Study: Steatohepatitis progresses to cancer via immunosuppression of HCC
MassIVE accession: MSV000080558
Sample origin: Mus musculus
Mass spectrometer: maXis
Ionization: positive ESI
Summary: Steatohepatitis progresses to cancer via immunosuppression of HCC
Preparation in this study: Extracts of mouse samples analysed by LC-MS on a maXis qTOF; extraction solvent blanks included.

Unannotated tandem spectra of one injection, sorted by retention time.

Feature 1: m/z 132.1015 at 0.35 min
86.095 (rel. 92) 87.098 (rel. 4) 90.054 (rel. 1) 132.101 (rel. 100)

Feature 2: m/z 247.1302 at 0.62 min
84.079 (rel. 8) 86.095 (rel. 100) 114.038 (rel. 6) 115.040 (rel. 6) 118.084 (rel. 11)
126.052 (rel. 8) 128.071 (rel. 5) 129.103 (rel. 14) 131.054 (rel. 6) 138.054 (rel. 35)
140.071 (rel. 7) 144.067 (rel. 16) 154.048 (rel. 6) 168.069 (rel. 5) 182.120 (rel. 12)
183.111 (rel. 16) 184.063 (rel. 5) 184.098 (rel. 6) 186.075 (rel. 13) 200.130 (rel. 44)
201.134 (rel. 9) 218.144 (rel. 7) 226.146 (rel. 6) 228.122 (rel. 38) 229.123 (rel. 26)
230.136 (rel. 5) 232.115 (rel. 11) 247.132 (rel. 96)

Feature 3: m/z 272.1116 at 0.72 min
86.097 (rel. 6) 88.039 (rel. 4) 111.076 (rel. 4) 115.060 (rel. 4) 116.071 (rel. 11)
123.048 (rel. 6) 131.087 (rel. 4) 137.047 (rel. 6) 138.044 (rel. 8) 139.054 (rel. 5)
141.106 (rel. 4) 158.094 (rel. 8) 167.073 (rel. 4) 175.118 (rel. 6) 182.136 (rel. 4)
185.091 (rel. 4) 189.014 (rel. 5) 193.040 (rel. 4) 212.130 (rel. 7) 225.137 (rel. 5)
238.081 (rel. 4) 253.130 (rel. 5) 254.026 (rel. 4) 254.119 (rel. 4) 261.140 (rel. 4)
265.164 (rel. 4) 270.112 (rel. 5) 272.113 (rel. 100)

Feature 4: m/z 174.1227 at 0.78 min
82.014 (rel. 5) 84.077 (rel. 3) 86.093 (rel. 9) 87.088 (rel. 3) 109.099 (rel. 5)
110.020 (rel. 5) 111.983 (rel. 4) 112.080 (rel. 4) 112.988 (rel. 4) 116.069 (rel. 7)
125.072 (rel. 4) 128.107 (rel. 8) 132.097 (rel. 4) 132.966 (rel. 4) 143.003 (rel. 4)
143.084 (rel. 3) 150.967 (rel. 6) 151.118 (rel. 9) 155.068 (rel. 4) 155.974 (rel. 8)
157.098 (rel. 4) 158.025 (rel. 4) 158.093 (rel. 3) 159.073 (rel. 3) 164.066 (rel. 4)
165.006 (rel. 5) 166.098 (rel. 3) 174.123 (rel. 100)

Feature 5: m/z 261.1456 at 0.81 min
84.080 (rel. 2) 85.024 (rel. 2) 86.095 (rel. 61) 87.099 (rel. 3) 126.055 (rel. 3)
128.108 (rel. 3) 130.049 (rel. 4) 131.054 (rel. 2) 132.103 (rel. 4) 143.117 (rel. 9)
144.101 (rel. 3) 147.075 (rel. 2) 147.110 (rel. 3) 148.060 (rel. 23) 149.064 (rel. 2)
154.049 (rel. 3) 171.113 (rel. 10) 174.113 (rel. 2) 182.118 (rel. 11) 190.075 (rel. 3)
200.129 (rel. 55) 218.140 (rel. 12) 225.124 (rel. 2) 228.123 (rel. 29) 243.043 (rel. 2)
243.135 (rel. 4) 246.134 (rel. 100) 261.146 (rel. 82)

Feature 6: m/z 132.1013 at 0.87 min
86.095 (rel. 77) 90.051 (rel. 6) 99.001 (rel. 8) 110.973 (rel. 8) 113.056 (rel. 11)
114.912 (rel. 5) 132.100 (rel. 100)

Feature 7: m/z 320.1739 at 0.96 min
86.094 (rel. 29) 116.070 (rel. 16) 120.082 (rel. 16) 130.086 (rel. 10) 139.085 (rel. 12)
139.129 (rel. 9) 142.120 (rel. 9) 148.057 (rel. 10) 154.049 (rel. 10) 157.109 (rel. 15)
164.106 (rel. 10) 166.086 (rel. 9) 170.028 (rel. 13) 174.054 (rel. 9) 175.117 (rel. 35)
185.126 (rel. 10) 199.155 (rel. 11) 205.091 (rel. 9) 215.138 (rel. 14) 216.105 (rel. 14)
233.130 (rel. 30) 243.137 (rel. 10) 261.077 (rel. 9) 261.127 (rel. 30) 303.143 (rel. 12)
318.162 (rel. 25) 318.192 (rel. 19) 320.173 (rel. 100)

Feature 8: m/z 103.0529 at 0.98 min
84.946 (rel. 3) 103.053 (rel. 100)

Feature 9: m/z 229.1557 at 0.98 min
84.078 (rel. 3) 114.071 (rel. 4) 124.070 (rel. 3) 126.054 (rel. 3) 136.072 (rel. 3)
140.070 (rel. 3) 141.001 (rel. 3) 141.065 (rel. 3) 141.113 (rel. 3) 142.084 (rel. 3)
142.118 (rel. 3) 154.048 (rel. 5) 164.080 (rel. 3) 168.076 (rel. 6) 169.099 (rel. 3)
172.098 (rel. 3) 175.119 (rel. 3) 182.115 (rel. 7) 187.989 (rel. 4) 188.025 (rel. 4)
192.102 (rel. 3) 207.123 (rel. 3) 207.199 (rel. 3) 212.093 (rel. 3) 214.105 (rel. 3)
219.114 (rel. 4) 220.094 (rel. 3) 229.157 (rel. 100)

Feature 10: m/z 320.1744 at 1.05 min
84.079 (rel. 11) 86.094 (rel. 16) 110.067 (rel. 8) 116.069 (rel. 17) 130.072 (rel. 10)
148.071 (rel. 7) 157.132 (rel. 16) 166.085 (rel. 8) 175.112 (rel. 12) 181.075 (rel. 8)
185.129 (rel. 13) 186.139 (rel. 6) 189.122 (rel. 11) 201.080 (rel. 7) 201.125 (rel. 11)
203.100 (rel. 7) 216.106 (rel. 12) 221.128 (rel. 8) 233.126 (rel. 21) 238.154 (rel. 11)
261.127 (rel. 82) 262.122 (rel. 8) 264.134 (rel. 15) 288.128 (rel. 7) 303.141 (rel. 7)
305.162 (rel. 9) 318.168 (rel. 17) 320.173 (rel. 100)

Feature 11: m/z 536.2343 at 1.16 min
120.080 (rel. 25) 121.081 (rel. 5) 130.050 (rel. 2) 131.047 (rel. 3) 137.045 (rel. 16)
147.077 (rel. 3) 149.058 (rel. 2) 152.056 (rel. 5) 166.086 (rel. 100) 167.088 (rel. 7)
200.136 (rel. 1) 230.137 (rel. 1) 247.144 (rel. 1) 250.130 (rel. 2) 264.144 (rel. 2)
268.165 (rel. 1) 269.088 (rel. 7) 270.091 (rel. 2) 272.111 (rel. 4) 273.124 (rel. 2)
275.216 (rel. 1) 284.098 (rel. 2) 284.165 (rel. 2) 291.068 (rel. 1) 325.030 (rel. 2)
533.300 (rel. 3) 534.322 (rel. 2) 536.230 (rel. 2)

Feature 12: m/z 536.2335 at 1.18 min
102.048 (rel. 2) 107.054 (rel. 2) 120.080 (rel. 46) 131.050 (rel. 3) 137.045 (rel. 16)
138.050 (rel. 3) 152.053 (rel. 3) 153.058 (rel. 2) 159.842 (rel. 2) 166.086 (rel. 100)
167.089 (rel. 7) 214.124 (rel. 2) 219.138 (rel. 2) 222.048 (rel. 2) 258.110 (rel. 2)
268.109 (rel. 2) 272.121 (rel. 2) 284.161 (rel. 5) 291.156 (rel. 2) 292.123 (rel. 3)
293.143 (rel. 2) 320.174 (rel. 3) 342.206 (rel. 2) 355.135 (rel. 2) 416.872 (rel. 2)
532.884 (rel. 2) 533.290 (rel. 2) 534.234 (rel. 3)

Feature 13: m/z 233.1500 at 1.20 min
86.095 (rel. 20) 88.040 (rel. 15) 117.943 (rel. 10) 118.082 (rel. 9) 129.101 (rel. 10)
132.102 (rel. 30) 142.092 (rel. 11) 142.125 (rel. 17) 150.970 (rel. 15) 154.017 (rel. 20)
156.073 (rel. 15) 159.077 (rel. 19) 159.098 (rel. 10) 169.074 (rel. 14) 172.973 (rel. 12)
179.075 (rel. 10) 181.001 (rel. 10) 187.077 (rel. 9) 187.112 (rel. 15) 187.143 (rel. 32)
188.123 (rel. 11) 198.128 (rel. 11) 205.060 (rel. 11) 207.091 (rel. 12) 215.137 (rel. 18)
215.850 (rel. 12) 226.128 (rel. 12) 233.151 (rel. 100)

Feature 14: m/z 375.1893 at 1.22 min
84.078 (rel. 26) 86.095 (rel. 24) 116.070 (rel. 19) 120.080 (rel. 55) 129.101 (rel. 21)
130.047 (rel. 24) 130.084 (rel. 27) 141.108 (rel. 21) 143.116 (rel. 22) 147.074 (rel. 93)
151.052 (rel. 19) 155.116 (rel. 26) 166.085 (rel. 89) 183.115 (rel. 20) 187.074 (rel. 20)
200.139 (rel. 26) 201.126 (rel. 58) 209.096 (rel. 24) 211.111 (rel. 32) 212.069 (rel. 20)
228.135 (rel. 29) 229.119 (rel. 20) 250.134 (rel. 22) 355.151 (rel. 28) 364.184 (rel. 21)
373.164 (rel. 27) 373.233 (rel. 27) 375.189 (rel. 100)

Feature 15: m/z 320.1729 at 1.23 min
86.095 (rel. 9) 112.087 (rel. 6) 134.057 (rel. 4) 136.075 (rel. 8) 148.058 (rel. 4)
155.080 (rel. 8) 157.132 (rel. 6) 158.137 (rel. 5) 166.082 (rel. 3) 175.118 (rel. 16)
185.129 (rel. 7) 189.126 (rel. 4) 195.978 (rel. 4) 215.099 (rel. 4) 216.104 (rel. 8)
219.073 (rel. 4) 229.115 (rel. 3) 233.128 (rel. 19) 238.153 (rel. 4) 261.126 (rel. 45)
262.125 (rel. 10) 263.137 (rel. 5) 303.091 (rel. 5) 303.152 (rel. 6) 305.164 (rel. 7)
312.133 (rel. 5) 318.163 (rel. 7) 320.175 (rel. 100)

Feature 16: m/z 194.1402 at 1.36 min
84.078 (rel. 20) 86.093 (rel. 100) 90.054 (rel. 16) 109.986 (rel. 14) 114.052 (rel. 14)
114.103 (rel. 27) 115.039 (rel. 17) 116.073 (rel. 36) 120.067 (rel. 14) 129.104 (rel. 16)
130.099 (rel. 18) 134.073 (rel. 17) 143.116 (rel. 14) 146.979 (rel. 23) 148.987 (rel. 32)
153.049 (rel. 12) 154.075 (rel. 21) 162.969 (rel. 14) 164.987 (rel. 32) 170.971 (rel. 25)
171.081 (rel. 17) 171.988 (rel. 12) 172.987 (rel. 21) 174.989 (rel. 18) 175.117 (rel. 45)
194.138 (rel. 62)

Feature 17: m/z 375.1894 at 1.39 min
84.045 (rel. 24) 86.095 (rel. 51) 128.070 (rel. 31) 132.101 (rel. 27) 147.080 (rel. 43)
156.101 (rel. 24) 162.056 (rel. 21) 170.077 (rel. 22) 173.055 (rel. 23) 183.084 (rel. 25)
200.138 (rel. 22) 228.141 (rel. 40) 229.114 (rel. 24) 240.097 (rel. 22) 243.138 (rel. 26)
244.134 (rel. 36) 258.120 (rel. 37) 263.091 (rel. 22) 272.167 (rel. 29) 337.029 (rel. 23)
339.294 (rel. 33) 341.172 (rel. 36) 355.188 (rel. 22) 356.137 (rel. 30) 356.180 (rel. 29)
373.181 (rel. 38) 373.673 (rel. 25) 375.188 (rel. 100)

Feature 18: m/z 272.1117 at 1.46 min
85.082 (rel. 3) 86.093 (rel. 5) 114.100 (rel. 3) 127.087 (rel. 6) 133.032 (rel. 3)
136.073 (rel. 6) 138.019 (rel. 3) 151.046 (rel. 3) 155.090 (rel. 3) 156.080 (rel. 5)
157.133 (rel. 4) 168.094 (rel. 3) 173.092 (rel. 4) 179.118 (rel. 3) 185.130 (rel. 3)
197.094 (rel. 3) 198.086 (rel. 3) 203.995 (rel. 3) 204.026 (rel. 5) 209.090 (rel. 5)
226.140 (rel. 3) 253.084 (rel. 5) 253.125 (rel. 4) 254.098 (rel. 3) 257.062 (rel. 8)
258.175 (rel. 4) 270.153 (rel. 3) 272.112 (rel. 100)

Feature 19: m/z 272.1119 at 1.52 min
86.094 (rel. 11) 116.072 (rel. 12) 120.076 (rel. 5) 123.051 (rel. 5) 127.037 (rel. 5)
127.087 (rel. 13) 138.017 (rel. 6) 157.134 (rel. 10) 158.095 (rel. 6) 169.106 (rel. 5)
173.091 (rel. 8) 175.118 (rel. 10) 176.068 (rel. 6) 185.132 (rel. 10) 197.127 (rel. 5)
203.139 (rel. 6) 209.096 (rel. 6) 235.137 (rel. 6) 252.119 (rel. 5) 253.119 (rel. 5)
253.137 (rel. 6) 254.029 (rel. 6) 255.102 (rel. 5) 255.133 (rel. 7) 265.169 (rel. 6)
270.111 (rel. 8) 270.143 (rel. 8) 272.112 (rel. 100)

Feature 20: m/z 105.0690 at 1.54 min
79.051 (rel. 8) 80.055 (rel. 2) 95.047 (rel. 2) 102.967 (rel. 2) 103.038 (rel. 3)
105.069 (rel. 100)

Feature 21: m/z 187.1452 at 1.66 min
84.079 (rel. 13) 86.094 (rel. 100) 87.098 (rel. 4) 110.069 (rel. 4) 112.086 (rel. 1)
116.070 (rel. 2) 120.078 (rel. 2) 128.076 (rel. 2) 129.101 (rel. 16) 130.085 (rel. 16)
131.088 (rel. 2) 132.083 (rel. 2) 132.102 (rel. 3) 137.112 (rel. 1) 140.050 (rel. 2)
140.070 (rel. 12) 142.087 (rel. 1) 143.122 (rel. 2) 146.065 (rel. 1) 147.033 (rel. 2)
147.112 (rel. 32) 150.113 (rel. 1) 166.086 (rel. 1) 168.067 (rel. 2) 171.111 (rel. 4)
175.123 (rel. 1) 178.139 (rel. 1) 187.146 (rel. 64)

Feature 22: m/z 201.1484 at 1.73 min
86.095 (rel. 100) 87.095 (rel. 7) 110.072 (rel. 11) 111.055 (rel. 2) 112.086 (rel. 5)
114.963 (rel. 3) 116.068 (rel. 12) 120.079 (rel. 13) 127.085 (rel. 7) 128.978 (rel. 2)
129.103 (rel. 4) 130.096 (rel. 5) 141.054 (rel. 3) 144.103 (rel. 15) 155.085 (rel. 4)
156.077 (rel. 5) 156.112 (rel. 4) 156.142 (rel. 6) 157.079 (rel. 2) 172.070 (rel. 3)
175.119 (rel. 51) 176.120 (rel. 3) 179.105 (rel. 4) 182.082 (rel. 4) 183.066 (rel. 5)
184.100 (rel. 3) 195.020 (rel. 2) 201.148 (rel. 38)

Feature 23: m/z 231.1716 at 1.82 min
84.079 (rel. 2) 85.027 (rel. 1) 86.095 (rel. 29) 87.098 (rel. 4) 110.066 (rel. 1)
114.089 (rel. 1) 116.069 (rel. 10) 117.072 (rel. 4) 118.084 (rel. 2) 120.080 (rel. 1)
129.101 (rel. 2) 132.101 (rel. 10) 134.081 (rel. 1) 142.090 (rel. 1) 147.112 (rel. 1)
157.131 (rel. 1) 159.092 (rel. 1) 164.041 (rel. 1) 171.152 (rel. 1) 185.166 (rel. 6)
201.119 (rel. 1) 212.120 (rel. 1) 213.156 (rel. 3) 215.132 (rel. 1) 220.083 (rel. 1)
224.133 (rel. 1) 229.156 (rel. 2) 231.172 (rel. 100)

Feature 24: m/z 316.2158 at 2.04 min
86.094 (rel. 34) 102.053 (rel. 4) 114.065 (rel. 3) 116.069 (rel. 26) 129.102 (rel. 9)
130.066 (rel. 4) 133.061 (rel. 4) 159.068 (rel. 11) 159.093 (rel. 4) 170.063 (rel. 4)
173.129 (rel. 25) 175.120 (rel. 4) 176.092 (rel. 16) 199.149 (rel. 4) 199.182 (rel. 16)
200.184 (rel. 4) 201.124 (rel. 8) 216.124 (rel. 38) 217.125 (rel. 7) 227.177 (rel. 19)
244.111 (rel. 3) 298.115 (rel. 3) 301.141 (rel. 4) 306.685 (rel. 3) 308.158 (rel. 3)
314.170 (rel. 6) 314.199 (rel. 6) 316.214 (rel. 100)

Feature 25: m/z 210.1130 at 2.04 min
84.042 (rel. 7) 84.077 (rel. 4) 86.093 (rel. 6) 91.053 (rel. 3) 96.043 (rel. 14)
110.069 (rel. 3) 120.081 (rel. 12) 121.067 (rel. 4) 129.102 (rel. 4) 136.077 (rel. 25)
143.119 (rel. 6) 151.070 (rel. 7) 151.122 (rel. 4) 156.122 (rel. 4) 163.059 (rel. 8)
165.093 (rel. 5) 165.128 (rel. 3) 168.108 (rel. 4) 169.050 (rel. 4) 174.108 (rel. 4)
175.152 (rel. 5) 186.108 (rel. 9) 187.079 (rel. 3) 189.134 (rel. 3) 193.088 (rel. 11)
194.091 (rel. 6) 197.130 (rel. 7) 210.114 (rel. 100)

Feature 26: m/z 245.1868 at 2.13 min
84.079 (rel. 2) 85.027 (rel. 14) 85.064 (rel. 2) 86.062 (rel. 2) 86.094 (rel. 100)
87.099 (rel. 5) 115.093 (rel. 2) 120.079 (rel. 7) 129.101 (rel. 3) 130.089 (rel. 3)
132.100 (rel. 7) 134.081 (rel. 4) 144.045 (rel. 2) 147.108 (rel. 2) 162.057 (rel. 3)
163.062 (rel. 1) 173.110 (rel. 2) 178.137 (rel. 2) 179.114 (rel. 2) 183.110 (rel. 2)
187.097 (rel. 7) 199.066 (rel. 2) 199.180 (rel. 10) 200.102 (rel. 2) 224.145 (rel. 2)
228.121 (rel. 1) 236.040 (rel. 5) 245.187 (rel. 87)

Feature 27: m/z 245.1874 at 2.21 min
86.095 (rel. 100) 87.099 (rel. 6) 120.078 (rel. 1) 129.103 (rel. 1) 132.101 (rel. 9)
199.181 (rel. 5) 245.187 (rel. 94)

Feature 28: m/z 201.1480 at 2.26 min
85.030 (rel. 5) 86.095 (rel. 100) 100.043 (rel. 5) 104.068 (rel. 4) 112.088 (rel. 5)
113.961 (rel. 5) 115.089 (rel. 10) 116.984 (rel. 6) 118.941 (rel. 6) 121.066 (rel. 4)
130.086 (rel. 5) 132.101 (rel. 36) 144.070 (rel. 10) 149.106 (rel. 12) 156.063 (rel. 5)
158.117 (rel. 11) 175.121 (rel. 21) 175.145 (rel. 5) 176.986 (rel. 5) 177.953 (rel. 5)
178.136 (rel. 6) 179.103 (rel. 5) 182.121 (rel. 6) 182.152 (rel. 5) 183.138 (rel. 7)
184.128 (rel. 8) 191.107 (rel. 8) 201.148 (rel. 72)

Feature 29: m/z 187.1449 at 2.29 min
84.079 (rel. 57) 85.083 (rel. 7) 86.027 (rel. 3) 86.094 (rel. 70) 95.934 (rel. 3)
123.044 (rel. 4) 129.101 (rel. 23) 131.977 (rel. 3) 132.101 (rel. 4) 140.144 (rel. 5)
146.021 (rel. 4) 146.998 (rel. 3) 147.110 (rel. 4) 161.024 (rel. 3) 164.026 (rel. 3)
164.146 (rel. 3) 165.060 (rel. 5) 170.053 (rel. 3) 174.072 (rel. 4) 187.146 (rel. 100)

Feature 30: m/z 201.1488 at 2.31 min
85.930 (rel. 5) 86.095 (rel. 83) 87.098 (rel. 12) 112.084 (rel. 10) 120.079 (rel. 6)
123.080 (rel. 6) 128.071 (rel. 11) 132.098 (rel. 17) 138.057 (rel. 6) 151.109 (rel. 6)
152.074 (rel. 8) 156.075 (rel. 7) 158.092 (rel. 12) 158.117 (rel. 15) 159.940 (rel. 6)
163.011 (rel. 6) 163.084 (rel. 11) 169.118 (rel. 7) 170.093 (rel. 6) 175.122 (rel. 21)
177.113 (rel. 9) 179.122 (rel. 14) 183.144 (rel. 8) 185.100 (rel. 10) 193.133 (rel. 8)
195.014 (rel. 12) 195.776 (rel. 8) 201.148 (rel. 100)
